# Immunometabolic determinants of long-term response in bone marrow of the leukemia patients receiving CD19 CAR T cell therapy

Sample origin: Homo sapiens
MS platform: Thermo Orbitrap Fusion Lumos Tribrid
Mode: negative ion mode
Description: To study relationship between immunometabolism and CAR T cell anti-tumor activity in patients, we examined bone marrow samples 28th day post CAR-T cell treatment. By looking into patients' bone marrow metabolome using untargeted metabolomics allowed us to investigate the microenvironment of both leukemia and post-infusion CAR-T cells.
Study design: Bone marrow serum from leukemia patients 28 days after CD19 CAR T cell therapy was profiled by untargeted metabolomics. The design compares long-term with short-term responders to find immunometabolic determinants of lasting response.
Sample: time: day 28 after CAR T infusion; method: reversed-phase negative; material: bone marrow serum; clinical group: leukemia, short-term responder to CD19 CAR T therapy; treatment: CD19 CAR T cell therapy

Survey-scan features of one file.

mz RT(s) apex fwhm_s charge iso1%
213.0227 525 3.3e5 4 - -
549.0201 525 2.1e5 7 - -
294.9825 526 5.9e5 5 - -
753.4067 526 2.5e5 4 - -
333.0176 526 8.0e5 77 - -
647.2365 526 3.8e5 2 - -
177.0921 526 3.3e5 2 - -
288.6196 526 3.1e5 40 - -
221.0039 526 2.7e5 95 - -
281.0029 527 8.1e5 46 - -
316.9866 527 8.0e5 17 - -
224.9961 527 7.1e5 40 - -
252.9907 527 6.5e5 71 - -
271.0007 527 6.3e5 75 - -
507.3286 527 4.2e5 60 - -
657.0448 527 3.5e5 3 - -
227.0122 527 3.1e5 38 - -
300.9919 528 1.2e6 36 - -
318.9825 528 8.9e5 27 - -
315.0076 528 8.5e5 43 - -
447.1348 528 7.3e5 8 - -
296.9794 528 5.3e5 7 - -
321.1474 528 5.3e5 5 - -
293.0039 528 4.5e5 86 - -
331.0389 528 2.2e5 23 - -
280.9851 528 7.9e5 40 - -
295.0012 529 7.5e5 46 - -
611.3808 529 6.1e5 5 - -
245.0210 529 2.3e5 6 - -
669.2775 529 8.0e5 2 - -
527.2595 529 5.2e5 2 - -
449.2443 529 4.6e5 2 - -
349.0293 529 4.2e5 56 - -
301.0285 529 2.3e5 32 - -
239.0131 529 2.3e5 47 - -
548.2319 530 1.3e6 2 - -
629.3311 530 6.7e5 2 - -
307.0192 530 6.4e5 25 - -
506.2658 530 5.8e5 2 - -
447.3121 530 5.5e5 4 - -
219.0051 530 4.7e5 38 - -
351.0449 530 4.5e5 39 - -
347.0333 530 3.9e5 53 - -
379.0395 530 3.4e5 50 - -
289.0284 530 2.5e5 26 - -
357.0366 530 2.2e5 33 - -
499.0416 530 2.2e5 16 - -
547.0223 530 2.1e5 5 - -
342.9832 531 6.5e5 6 - -
329.1972 532 4.7e5 2 - -
267.0062 533 6.8e5 61 - -
407.0331 533 3.9e5 62 - -
200.9977 533 2.1e5 7 - -
346.9945 533 9.8e5 55 - -
335.0137 533 8.8e5 53 - -
180.9894 533 2.2e5 4 - -
350.2102 534 9.9e5 3 - -
332.9982 534 9.8e5 50 - -
526.2482 534 9.7e5 8 1 34
245.0030 534 6.8e5 54 - -
261.0156 534 4.8e5 35 - -
134.8946 535 3.0e5 57 - -
379.0009 535 1.3e6 50 - -
569.3651 535 2.2e5 8 - -
306.9824 536 5.0e5 17 - -
328.9860 536 4.1e5 43 - -
329.0232 536 3.8e5 48 - -
293.0223 536 3.4e5 30 - -
487.0423 536 2.2e5 35 - -
543.0097 536 2.2e5 3 - -
338.9885 537 1.1e6 21 - -
236.1055 537 1.5e6 3 - -
221.1547 537 1.0e6 2 - -
514.2845 538 9.8e5 4 1 40
339.0255 538 4.3e5 41 - -
665.3758 538 4.1e5 2 - -
367.0395 538 3.5e5 43 - -
363.0450 538 2.3e5 17 - -
374.9893 538 1.2e6 32 - -
347.0137 538 6.5e5 65 - -
327.0075 538 6.4e5 47 - -
445.2963 538 6.1e5 3 - -
298.9762 538 5.0e5 6 - -
752.2431 538 4.3e5 2 - -
248.0800 538 4.2e5 62 - -
325.0099 539 1.1e6 24 - -
579.0487 539 2.3e5 9 - -
309.1016 540 9.0e5 5 - -
367.0197 540 8.0e5 56 - -
519.3177 540 6.1e5 2 - -
319.0192 540 5.9e5 49 - -
327.0256 540 3.5e5 34 - -
327.2179 540 2.3e5 2 - -
593.0268 540 2.1e5 4 - -
383.0511 540 3.0e5 30 - -
357.0162 541 9.2e5 26 - -
311.0133 541 6.4e5 69 - -
331.0212 541 4.4e5 125 - -
210.9993 541 3.8e5 71 - -
298.9944 541 1.1e6 10 - -
